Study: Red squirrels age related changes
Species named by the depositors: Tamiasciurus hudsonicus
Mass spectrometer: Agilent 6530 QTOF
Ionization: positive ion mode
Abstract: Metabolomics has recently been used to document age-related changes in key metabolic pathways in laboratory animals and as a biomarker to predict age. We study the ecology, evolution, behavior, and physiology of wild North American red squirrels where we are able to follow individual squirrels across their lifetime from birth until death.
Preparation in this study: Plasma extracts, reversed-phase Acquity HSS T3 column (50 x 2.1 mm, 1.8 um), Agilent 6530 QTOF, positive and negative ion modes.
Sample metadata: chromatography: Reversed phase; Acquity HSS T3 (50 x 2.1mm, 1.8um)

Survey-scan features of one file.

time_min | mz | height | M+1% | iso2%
0.30 | 158.962 | 3.3e3 | - | -
0.49 | 143.998 | 7.8e3 | - | -
0.49 | 188.918 | 4.9e3 | - | -
0.49 | 229.944 | 3.2e3 | - | -
0.50 | 318.875 | 4.3e3 | - | -
0.50 | 176.972 | 3.3e3 | - | -
0.50 | 130.966 | 1.7e4 | - | -
0.50 | 128.017 | 1.1e4 | - | -
0.50 | 114.988 | 8.9e3 | - | -
0.50 | 81.521 | 4.3e3 | - | -
0.50 | 432.857 | 3.2e3 | - | -
0.51 | 474.834 | 1.7e4 | - | -
0.51 | 117.998 | 1.3e4 | - | -
0.51 | 97.485 | 9.2e3 | - | -
0.51 | 88.953 | 9.2e3 | - | -
0.51 | 218.912 | 9.1e3 | - | -
0.51 | 105.474 | 8.7e3 | - | -
0.51 | 68.983 | 7.7e3 | - | -
0.51 | 66.019 | 7.4e3 | - | -
0.51 | 588.817 | 7.3e3 | 38 | 31
0.51 | 142.034 | 7.1e3 | - | -
0.51 | 216.940 | 7.0e3 | - | -
0.51 | 171.993 | 5.3e3 | - | -
0.51 | 401.874 | 5.0e3 | 37 | -
0.51 | 184.961 | 5.0e3 | - | -
0.51 | 266.018 | 4.8e3 | - | -
0.51 | 267.014 | 4.4e3 | - | -
0.51 | 523.835 | 4.3e3 | 52 | -
0.51 | 118.499 | 3.5e3 | - | -
0.51 | 156.014 | 3.4e3 | - | -
0.51 | 259.939 | 3.3e3 | - | -
0.51 | 230.965 | 3.3e3 | - | -
0.51 | 300.905 | 3.2e3 | - | -
0.51 | 414.389 | 3.2e3 | - | -
0.52 | 182.963 | 1.5e4 | - | -
0.52 | 265.015 | 1.3e4 | - | -
0.52 | 442.878 | 1.2e4 | 38 | 40
0.52 | 312.921 | 9.9e3 | 33 | -
0.52 | 414.884 | 6.9e3 | 38 | 57
0.52 | 398.906 | 5.6e3 | - | -
0.52 | 460.856 | 5.3e3 | - | -
0.52 | 183.964 | 4.7e3 | - | -
0.52 | 369.924 | 4.5e3 | - | -
0.52 | 284.927 | 4.0e3 | - | -
0.52 | 385.903 | 3.7e3 | - | -
0.52 | 531.831 | 3.4e3 | - | -
0.52 | 393.879 | 3.3e3 | - | -
0.52 | 515.848 | 3.3e3 | - | -
0.52 | 348.870 | 3.2e3 | - | -
0.53 | 133.097 | 8.3e3 | - | -
0.53 | 572.838 | 7.4e3 | 53 | 54
0.53 | 130.087 | 7.0e3 | - | -
0.53 | 400.904 | 4.2e3 | - | -
0.53 | 116.071 | 3.5e3 | - | -
0.54 | 147.113 | 2.0e4 | - | -
0.54 | 282.907 | 1.5e4 | - | -
0.55 | 266.929 | 1.2e4 | - | -
0.55 | 486.869 | 9.7e3 | - | -
0.55 | 64.017 | 9.2e3 | - | -
0.55 | 480.850 | 4.2e3 | - | -
0.55 | 616.827 | 3.7e3 | - | -
0.55 | 155.079 | 3.1e3 | - | -
0.55 | 356.911 | 2.0e4 | - | -
0.55 | 272.945 | 1.8e4 | - | -
0.55 | 492.886 | 1.5e4 | - | -
0.55 | 408.921 | 1.4e4 | - | -
0.55 | 304.897 | 1.2e4 | - | -
0.55 | 204.958 | 1.0e4 | - | -
0.55 | 340.933 | 9.5e3 | - | -
0.55 | 418.880 | 7.5e3 | - | -
0.56 | 446.889 | 1.1e4 | - | -
0.56 | 378.902 | 1.1e4 | - | -
0.56 | 294.939 | 1.1e4 | - | -
0.56 | 106.951 | 8.8e3 | - | -
0.56 | 174.938 | 8.7e3 | - | -
0.56 | 258.900 | 7.7e3 | - | -
0.56 | 514.875 | 6.8e3 | - | -
0.56 | 122.925 | 5.2e3 | - | -
0.56 | 169.095 | 4.1e3 | - | -
0.57 | 218.920 | 2.0e4 | - | -
0.57 | 352.898 | 1.1e4 | - | -
0.57 | 164.926 | 5.9e3 | - | -
0.58 | 191.077 | 2.0e4 | - | -
0.58 | 177.062 | 6.2e3 | - | -
0.58 | 381.024 | 4.3e3 | - | -
0.58 | 402.825 | 3.6e3 | - | -
0.59 | 114.893 | 4.6e3 | - | -
0.60 | 112.895 | 9.7e3 | - | -
0.60 | 208.890 | 7.0e3 | - | -
0.60 | 197.100 | 4.2e3 | - | -
0.60 | 264.852 | 3.4e3 | - | -
0.64 | 262.987 | 1.2e4 | - | -
0.64 | 320.947 | 1.1e4 | - | -
0.64 | 151.123 | 8.7e3 | - | -
0.64 | 376.911 | 8.5e3 | - | -
0.64 | 83.003 | 5.3e3 | - | -
0.64 | 159.054 | 3.3e3 | - | -
0.64 | 323.198 | 3.1e3 | - | -
0.65 | 121.051 | 1.6e4 | - | -
0.65 | 223.071 | 9.9e3 | - | -
